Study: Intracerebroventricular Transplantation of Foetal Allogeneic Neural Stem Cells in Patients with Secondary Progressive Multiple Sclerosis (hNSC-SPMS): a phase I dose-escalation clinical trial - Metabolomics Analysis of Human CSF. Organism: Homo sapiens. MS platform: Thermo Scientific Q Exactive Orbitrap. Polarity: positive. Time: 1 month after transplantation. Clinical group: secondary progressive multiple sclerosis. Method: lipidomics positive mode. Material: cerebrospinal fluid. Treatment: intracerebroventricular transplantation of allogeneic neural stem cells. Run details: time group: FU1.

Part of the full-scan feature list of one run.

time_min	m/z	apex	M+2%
2.37	228.1595	3.8e4	-
2.37	269.2473	3.5e4	-
2.37	417.0164	3.4e4	-
2.39	243.0708	2.1e5	-
2.39	653.1191	1.8e5	-
2.39	782.1888	1.6e5	-
2.39	781.1884	1.5e5	-
2.39	698.2711	1.2e5	-
2.39	684.2564	6.2e4	-
2.39	173.1285	5.9e4	-
2.46	310.3102	1.8e5	-
2.46	778.2085	1.5e5	-
2.46	779.2097	1.5e5	-
2.46	381.2972	1.0e5	-
2.46	820.2371	8.4e4	-
2.46	341.3052	5.4e4	-
2.48	247.0039	1.1e5	-
2.48	438.3791	2.9e4	-
2.48	412.0939	2.9e4	-
2.50	596.2232	1.4e5	25
2.50	589.1212	9.1e4	-
2.50	582.2068	8.6e4	-
2.50	241.2163	2.8e4	-
2.50	389.0154	2.6e4	-
2.52	716.2279	2.3e5	-
2.52	447.3465	1.6e5	-
2.52	579.1960	1.2e5	-
2.52	506.1053	5.1e4	-
2.52	563.1647	3.7e4	-
2.52	337.0750	3.2e4	-
2.52	187.1443	2.6e4	-
2.54	429.2399	1.8e5	-
2.54	673.1962	1.8e5	-
2.54	507.0662	1.5e5	-
2.54	580.1052	1.4e5	-
2.54	491.0344	1.4e5	-
2.54	651.1020	1.3e5	-
2.54	581.1029	1.0e5	-
2.54	850.2495	9.9e4	-
2.54	436.3420	9.8e4	-
2.54	891.2770	7.8e4	-
2.54	492.4046	7.1e4	-
2.54	695.1374	6.7e4	-
2.54	700.2510	6.6e4	-
2.54	639.1610	5.6e4	-
2.54	464.3730	4.0e4	-
2.54	190.0498	3.7e4	-
2.56	730.2442	1.9e5	49
2.56	651.1442	8.4e4	-
2.56	261.1484	8.2e4	-
2.56	772.2907	6.1e4	-
2.56	840.1558	5.7e4	75
2.56	336.3259	4.6e4	-
2.56	454.2925	4.4e4	-
2.56	495.2698	3.6e4	-
2.58	693.1387	2.0e5	-
2.58	259.1903	5.5e4	-
2.60	853.2290	4.8e4	-
2.60	852.2262	4.6e4	-
2.60	329.0069	4.5e4	-
2.60	508.1905	3.5e4	-
2.60	894.2550	3.2e4	-
2.62	154.1201	1.9e4	-
2.65	689.1610	1.5e5	-
2.65	312.3260	5.9e4	-
2.65	273.1674	2.5e4	-
2.65	235.1805	2.5e4	-
2.67	360.3236	1.8e5	-
2.67	669.1549	1.4e5	42
2.67	632.1923	1.0e5	-
2.67	321.3153	8.6e4	-
2.67	647.1650	6.1e4	-
2.67	396.3948	2.9e4	-
2.67	128.1072	2.0e4	-
2.67	250.1777	2.0e4	-
2.69	781.1891	1.3e5	49
2.69	368.4251	3.9e4	-
2.69	169.1336	2.0e4	-
2.69	279.2320	1.8e4	-
2.71	419.3155	1.3e5	-
2.71	262.9816	4.8e4	-
2.71	441.2968	2.6e4	-
2.71	823.2150	2.2e4	-
2.71	170.1652	1.6e4	-
2.73	780.1901	1.0e5	-
2.73	297.2426	2.1e4	-
2.73	477.3686	2.0e4	-
2.73	277.1761	1.8e4	-
2.73	230.1752	1.7e4	-
2.76	614.1635	3.6e4	-
2.76	598.1999	2.4e4	-
2.76	459.2855	2.1e4	-
2.76	474.2683	1.9e4	-
2.78	366.3733	1.0e5	-
2.78	745.1532	4.5e4	-
2.78	803.2063	4.4e4	-
2.78	433.3315	3.9e4	-
2.78	804.2060	3.7e4	-
2.78	746.1533	3.5e4	-
2.78	767.1351	2.8e4	-
